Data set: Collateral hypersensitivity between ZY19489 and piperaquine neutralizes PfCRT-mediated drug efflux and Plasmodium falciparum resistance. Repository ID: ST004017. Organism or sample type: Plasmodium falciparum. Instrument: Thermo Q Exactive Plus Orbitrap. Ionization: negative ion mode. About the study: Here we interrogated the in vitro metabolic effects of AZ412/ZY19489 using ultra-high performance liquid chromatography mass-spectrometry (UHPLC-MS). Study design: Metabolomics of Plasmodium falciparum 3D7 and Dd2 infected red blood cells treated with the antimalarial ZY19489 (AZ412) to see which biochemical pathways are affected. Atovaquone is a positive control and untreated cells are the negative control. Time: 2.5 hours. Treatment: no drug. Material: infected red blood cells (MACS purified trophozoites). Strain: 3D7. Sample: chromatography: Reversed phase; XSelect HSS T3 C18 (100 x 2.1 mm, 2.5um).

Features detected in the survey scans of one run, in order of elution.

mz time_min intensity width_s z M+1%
220.943 7.34 1.5e5 17 - -
197.895 7.34 1.1e5 13 - -
132.947 7.34 7.3e4 12 - -
706.815 7.34 6.0e4 12 - -
510.860 7.37 2.2e5 16 - -
526.825 7.38 6.1e4 17 - -
412.883 7.41 4.3e5 17 - -
314.906 7.43 3.9e5 14 - -
428.848 7.44 7.1e4 13 - -
174.947 7.45 5.1e5 16 - -
178.973 7.46 4.6e5 17 - -
216.929 7.46 4.4e5 15 - -
454.977 7.47 2.5e5 6 - -
254.959 7.47 1.9e5 15 - -
330.871 7.47 7.5e4 11 - -
198.918 7.47 6.0e4 15 - -
231.135 7.48 1.8e5 4 1 12
378.982 7.50 7.0e4 6 - -
172.098 7.51 2.9e5 16 1 7
232.119 7.51 1.7e5 13 1 13
204.124 7.53 9.9e4 14 1 10
249.979 7.56 6.4e4 14 - -
193.036 7.57 9.3e4 15 - -
217.003 7.58 6.1e5 12 1 7
429.059 7.58 3.4e5 8 1 10
304.116 7.58 1.1e5 6 - -
202.988 7.58 9.9e4 10 - -
285.255 7.58 5.9e4 6 - -
155.002 7.59 3.8e5 19 - -
304.231 7.59 1.2e5 11 1 16
150.056 7.60 1.1e5 11 - -
172.135 7.61 7.5e4 6 - -
149.047 7.61 7.0e4 49 - -
164.957 7.62 9.6e4 16 - -
105.017 7.62 9.4e4 15 - -
151.020 7.63 1.5e5 6 - -
151.023 7.63 1.4e5 7 - -
150.024 7.63 1.1e5 6 - -
182.989 7.63 7.0e4 25 - -
196.026 7.63 6.6e4 6 - -
152.019 7.64 4.4e5 6 - -
289.214 7.64 2.0e5 5 1 14
310.203 7.64 1.3e5 4 1 17
109.009 7.64 1.2e5 6 - -
239.129 7.64 1.0e5 117 - -
177.041 7.64 9.4e4 3 - -
155.012 7.65 2.0e5 7 - -
345.277 7.65 1.2e5 6 1 19
107.013 7.65 7.4e4 6 - -
197.023 7.65 6.9e4 6 - -
121.012 7.65 6.2e4 7 - -
111.004 7.65 5.9e4 8 - -
108.012 7.65 5.8e4 6 - -
153.016 7.66 5.9e5 7 - -
130.088 7.66 2.2e5 94 - -
175.042 7.66 1.8e5 6 - -
154.015 7.66 1.4e5 6 - -
219.088 7.66 1.1e5 19 - -
135.027 7.66 9.2e4 6 - -
105.019 7.66 8.0e4 21 - -
101.005 7.66 7.8e4 6 - -
173.027 7.66 6.9e4 7 - -
176.037 7.67 1.8e5 6 - -
127.002 7.67 1.6e5 6 - -
112.986 7.68 1.0e5 25 - -
223.020 7.68 7.6e4 5 - -
272.089 7.68 6.6e4 6 - -
177.041 7.71 2.3e5 7 - -
134.048 7.72 2.5e5 123 - -
387.011 7.72 1.2e5 7 - -
116.973 7.72 8.9e4 4 - -
149.047 7.72 8.7e4 18 - -
154.929 7.73 2.1e5 11 - -
156.926 7.73 7.4e4 10 - -
216.093 7.73 6.4e4 26 - -
196.855 7.73 6.2e4 4 - -
136.892 7.74 2.7e5 10 - -
134.944 7.74 2.1e5 15 - -
135.895 7.74 9.7e4 11 - -
132.947 7.75 5.6e5 15 - -
199.805 7.75 5.4e5 15 1 2
229.012 7.75 2.6e5 6 1 5
234.799 7.75 8.1e4 3 - -
231.803 7.75 8.0e4 8 - -
232.802 7.75 7.3e4 10 - -
230.801 7.75 6.5e4 9 - -
146.046 7.76 5.2e5 6 1 6
234.803 7.76 1.2e5 9 - -
236.800 7.76 1.1e5 9 - -
233.800 7.76 7.7e4 9 - -
228.804 7.76 7.3e4 10 - -
146.033 7.85 1.0e5 13 - -
260.155 7.86 1.4e5 10 - -
253.102 7.86 8.6e4 13 - -
146.867 7.86 8.4e4 8 - -
204.092 7.89 2.4e5 13 - -
144.067 7.89 1.7e5 75 1 9
117.020 7.89 1.4e5 6 - -
94.925 7.89 1.4e5 23 - -
272.156 7.89 1.1e5 28 1 13
264.138 7.89 1.0e5 16 - -
187.098 7.89 8.0e4 23 - -
131.035 7.89 7.8e4 7 - -
96.970 7.90 5.3e5 3 - -
92.928 7.90 2.0e5 23 - -
116.036 7.90 1.3e5 40 - -
144.870 7.90 8.6e4 8 - -
364.165 7.90 8.4e4 14 1 14
145.051 7.90 6.9e4 10 - -
144.035 7.91 1.5e5 13 - -
255.099 7.91 9.1e4 13 - -
362.168 7.91 6.3e4 13 - -
142.051 7.92 1.0e5 115 - -
233.078 7.92 9.2e4 5 - -
420.228 7.92 7.3e4 13 - -
96.970 7.94 5.7e5 34 - -
206.983 7.94 7.3e4 4 - -
203.068 7.94 6.5e4 4 - -
157.026 7.94 6.2e4 5 - -
193.816 7.94 6.1e4 9 - -
283.265 7.95 3.4e5 78 1 20
136.027 7.95 2.4e5 4 - -
281.249 7.95 1.9e5 115 - -
252.881 7.95 9.2e4 6 - -
88.040 7.95 7.8e4 101 - -
125.001 7.95 7.4e4 6 - -
246.882 7.95 6.4e4 6 - -
119.035 7.96 2.6e5 10 - -
134.031 7.96 2.1e5 5 - -
228.965 7.96 1.3e5 6 - -
149.047 7.96 1.1e5 92 - -
268.984 7.96 8.1e4 6 - -
149.043 7.96 5.8e4 6 - -
179.034 7.97 4.5e5 4 1 3
186.046 7.97 2.8e5 4 - -
178.038 7.97 2.2e5 4 - -
114.025 7.97 1.9e5 4 - -
180.034 7.97 9.0e4 4 - -
179.056 7.97 8.4e4 5 - -
132.035 7.97 7.7e4 5 - -
161.024 7.97 6.8e4 4 - -
133.032 7.98 3.3e5 5 - -
171.028 7.98 2.7e5 6 1 13
146.983 7.98 2.5e5 6 - -
201.038 7.98 1.6e5 4 - -
190.053 7.98 1.1e5 6 - -
148.980 7.98 7.9e4 6 - -
202.039 7.98 7.1e4 5 - -
189.058 7.98 6.9e4 5 - -
203.035 7.99 1.1e5 5 - -
157.012 7.99 8.0e4 4 - -
325.116 8.00 1.0e5 8 - -
199.038 8.02 4.3e5 5 1 6
105.019 8.04 7.1e4 68 - -
164.012 8.05 1.2e5 5 - -
209.059 8.05 7.4e4 41 - -
185.994 8.06 8.3e4 5 - -
126.020 8.06 7.5e4 6 - -
182.989 8.06 7.0e4 96 - -
144.030 8.07 3.6e5 6 1 7
116.973 8.12 1.3e5 25 - -
154.015 8.12 1.0e5 37 - -
152.019 8.13 2.8e5 76 - -
155.012 8.13 1.2e5 37 - -
159.011 8.14 6.1e4 94 - -
140.994 8.15 9.5e4 23 - -
158.083 8.15 9.4e4 116 - -
153.016 8.16 3.8e5 74 - -
176.037 8.16 1.8e5 94 - -
111.020 8.16 1.7e5 116 - -
133.051 8.16 7.4e4 8 - -
229.012 8.19 1.8e5 15 - -
211.002 8.21 1.3e5 8 - -
334.034 8.22 3.6e5 8 1 13
239.129 8.23 1.0e5 102 - -
110.986 8.32 5.8e4 8 - -
178.973 8.34 7.3e4 54 - -
101.005 8.34 6.5e4 80 - -
175.098 8.36 5.7e4 78 - -
185.043 8.41 7.5e4 71 - -
151.023 8.42 1.3e5 78 - -
117.056 8.43 1.5e5 100 - -
151.020 8.43 1.2e5 71 - -
150.024 8.43 9.3e4 73 - -
103.040 8.46 6.1e5 93 - -
114.020 8.48 6.9e4 116 - -
196.026 8.51 7.4e4 74 - -
197.023 8.52 7.2e4 72 - -
203.083 8.61 4.8e5 8 1 12
184.002 8.68 1.0e5 14 - -
225.114 8.72 6.0e4 12 - -
328.059 8.73 2.0e5 8 1 11
175.042 8.91 1.7e5 80 - -
223.020 8.92 1.6e5 99 1 8
147.047 8.92 6.4e4 61 - -
165.039 8.94 5.7e4 38 - -
142.020 8.98 1.5e5 92 - -
112.986 9.04 1.4e5 94 - -
104.021 9.07 9.7e4 71 - -
155.002 9.08 3.6e5 93 - -
280.177 9.08 7.6e4 143 - -
195.027 9.08 6.2e4 65 - -
177.021 9.09 6.5e4 102 - -
322.045 9.14 9.9e4 15 - -
259.023 9.18 7.6e4 18 - -
100.934 9.19 9.5e4 93 - -
140.108 9.19 8.3e4 182 - -
127.002 9.20 3.5e5 87 - -
130.051 9.20 6.1e4 15 - -
165.039 9.20 6.0e4 19 - -
209.005 9.21 8.8e4 84 - -
219.144 9.23 8.7e4 67 - -
169.049 9.31 6.2e4 84 - -
124.984 9.36 2.5e5 6 - -
88.049 9.36 1.5e5 97 - -
161.914 9.36 8.0e4 9 - -
245.895 9.36 6.7e4 8 - -
121.031 9.36 5.9e4 100 - -
146.966 9.37 5.3e5 8 - -
143.992 9.37 2.8e5 8 - -
326.194 9.38 5.4e5 9 1 12
243.900 9.39 1.7e5 8 - -
217.003 9.46 5.2e5 101 - -
134.048 9.49 1.7e5 14 - -
85.029 9.50 5.8e4 80 - -
116.929 9.51 1.9e5 112 - -
204.125 9.51 1.0e5 146 - -
149.047 9.51 6.1e4 14 - -
133.032 9.51 5.8e4 7 - -
171.103 9.71 5.4e5 10 - -
217.004 9.74 3.9e5 3 - -
171.103 9.78 5.2e5 8 - -
662.606 9.84 2.9e5 7 1 9
255.234 9.85 5.8e5 7 - -
993.659 9.85 1.4e5 7 2 68
694.131 9.85 1.2e5 9 1 25
540.055 9.86 2.4e5 9 1 16
744.108 9.86 8.5e4 13 1 26
217.004 9.89 3.6e5 5 - -
226.146 9.90 4.5e5 9 - -
217.004 9.94 4.3e5 3 - -
171.103 9.96 6.0e5 32 - -
218.140 9.96 5.8e5 15 - -
226.146 9.96 5.4e5 5 - -
157.088 9.96 4.8e5 23 - -
322.188 9.96 7.7e4 236 - -
306.193 9.96 7.5e4 320 - -
308.209 10.00 8.2e4 128 1 17
217.004 10.01 5.0e5 6 - -
218.140 10.03 5.6e5 10 - -
226.146 10.09 5.0e5 10 - -
217.004 10.11 5.2e5 4 - -
214.182 10.15 4.8e5 18 - -
218.140 10.22 5.7e5 46 - -
217.004 10.27 5.4e5 12 - -
217.004 10.54 6.1e5 21 - -
145.051 10.56 2.1e5 9 1 7
157.088 10.64 4.8e5 21 - -
239.130 10.70 7.4e4 185 - -
226.146 10.79 5.4e5 46 - -
157.088 10.79 5.0e5 16 - -
323.030 10.89 4.5e5 8 1 11
157.088 11.05 4.9e5 9 - -
217.004 11.06 5.7e5 11 - -
218.140 11.17 5.5e5 15 - -
226.146 11.17 5.4e5 15 - -
157.088 11.17 5.1e5 6 - -
226.146 11.20 5.5e5 4 - -
218.140 11.20 5.3e5 4 - -
217.004 11.20 5.0e5 5 - -
157.087 11.21 5.1e5 7 - -
362.052 11.23 3.1e5 7 1 11
369.023 11.24 8.1e4 7 - -
218.140 11.28 5.3e5 3 - -
226.146 11.45 5.5e5 13 - -
157.088 11.45 5.1e5 13 - -
171.067 11.50 1.1e5 13 - -
145.051 11.51 6.8e4 11 - -
174.899 11.55 1.2e5 6 - -
172.901 11.55 1.2e5 6 - -
217.004 11.56 3.9e5 3 - -
339.041 11.57 1.3e5 7 - -
204.943 11.58 7.3e4 196 - -
157.087 11.62 5.4e5 21 - -
261.039 11.62 5.0e5 6 1 6
160.936 11.62 2.9e5 173 - -
158.026 11.62 8.0e4 7 - -
159.939 11.62 7.0e4 176 - -
259.023 11.63 8.4e4 9 - -
248.034 11.68 6.9e4 7 - -
210.151 11.69 2.5e5 8 1 12
483.186 11.70 9.2e4 7 1 19
209.005 11.70 5.7e4 169 - -
195.034 11.71 1.0e5 7 - -
299.007 11.74 2.4e5 26 1 10
284.991 11.74 1.3e5 25 1 9
346.057 11.76 6.1e5 7 1 11
201.026 11.76 7.7e4 22 1 14
188.972 11.79 1.1e5 26 - -
219.144 11.79 7.3e4 5 - -
374.994 11.79 6.9e4 14 - -
234.976 11.80 9.0e4 35 - -
219.088 11.84 2.3e5 40 - -
143.035 11.84 6.0e4 7 - -
116.036 11.98 8.3e4 85 - -
218.104 11.99 9.2e4 39 1 9
159.067 12.02 3.2e5 7 1 8
171.103 12.05 5.7e5 3 - -
219.088 12.16 3.2e5 38 - -
153.016 12.17 1.0e5 74 - -
219.144 12.20 9.8e4 24 - -
262.130 12.20 6.0e4 35 - -
155.036 12.30 8.6e4 5 - -
151.040 12.33 1.0e5 7 - -
232.120 12.34 1.9e5 151 - -
157.087 12.35 5.5e5 31 - -
245.035 12.35 1.2e5 53 - -
219.144 12.45 1.2e5 16 - -
177.077 12.47 1.4e5 32 - -
157.087 12.52 5.5e5 5 - -
141.056 12.53 2.5e5 47 1 8
214.182 12.59 5.9e5 56 - -
152.020 12.59 7.2e4 74 - -
196.027 12.61 5.9e4 72 - -
261.073 12.63 6.3e4 11 - -
217.004 12.65 5.8e5 5 - -
247.058 12.67 1.1e5 7 1 10
219.144 12.69 1.2e5 22 - -
246.172 12.70 1.8e5 245 - -
195.027 12.73 1.1e5 69 - -
131.035 12.78 3.0e5 7 1 6
275.089 12.78 1.1e5 7 1 11
226.146 12.80 5.7e5 120 - -
172.098 12.80 4.2e5 128 1 9
169.049 12.80 4.1e5 49 - -
179.015 12.81 7.0e4 79 - -
200.166 12.82 1.1e5 50 1 15
194.031 12.82 1.0e5 69 - -
155.072 12.83 4.5e5 91 - -
155.033 12.83 5.8e4 64 - -
238.038 12.85 8.3e4 60 - -
147.047 12.88 6.9e4 124 - -
138.056 12.92 3.5e5 6 1 8
182.046 12.92 6.8e4 7 - -
262.039 12.93 1.5e5 47 - -
219.144 12.93 9.7e4 17 - -
220.027 12.93 9.2e4 60 - -
221.024 12.93 7.7e4 62 - -
132.031 12.94 2.2e5 7 - -
219.028 12.94 1.3e5 58 - -
263.035 12.94 9.7e4 41 - -
217.035 12.94 7.8e4 61 - -
161.082 12.94 7.0e4 9 - -
239.035 12.94 6.1e4 60 - -
218.032 12.95 1.6e5 64 - -
247.058 12.96 1.7e5 6 1 10
161.046 12.96 6.8e4 9 - -
363.036 12.98 3.2e5 7 1 11
147.030 13.00 1.2e5 9 - -
219.088 13.05 1.6e5 21 - -
168.067 13.06 7.5e4 90 - -
165.039 13.06 6.9e4 71 - -
187.062 13.10 9.5e4 11 - -
115.004 13.13 3.4e5 7 1 4
159.011 13.13 2.5e5 8 1 5
203.018 13.13 1.5e5 8 - -
202.022 13.13 7.5e4 8 - -
158.015 13.13 6.2e4 8 - -
245.032 13.14 1.2e5 7 - -
246.029 13.15 5.7e5 7 1 6
291.032 13.15 1.3e5 7 - -
290.036 13.15 1.2e5 7 - -
147.030 13.19 5.4e5 6 1 6
260.044 13.19 1.0e5 7 - -
261.042 13.22 1.6e5 12 - -
145.051 13.25 3.3e5 8 1 7
157.051 13.25 6.1e4 11 - -
411.128 13.27 7.3e4 7 1 16
219.088 13.29 1.6e5 24 - -
202.109 13.30 1.3e5 19 - -
258.208 13.30 1.1e5 19 1 14
147.067 13.30 8.9e4 16 - -
245.035 13.30 8.5e4 47 - -
165.039 13.30 7.2e4 15 - -
262.130 13.30 5.7e4 23 - -
239.130 13.34 5.7e4 118 - -
305.070 13.37 5.5e5 8 2 21
917.223 13.38 6.1e4 5 2 76
633.129 13.39 4.1e5 8 1 20
174.957 13.40 4.2e5 24 - -
218.065 13.40 1.1e5 10 - -
275.089 13.41 1.7e5 6 1 11
112.041 13.41 8.6e4 11 - -
528.269 13.42 3.6e5 8 1 23
131.035 13.43 1.1e5 9 - -
231.063 13.44 1.1e5 6 - -
245.078 13.44 7.2e4 6 - -
188.057 13.46 7.1e4 6 - -
146.091 13.46 5.7e4 23 - -
117.056 13.47 2.0e5 24 1 6
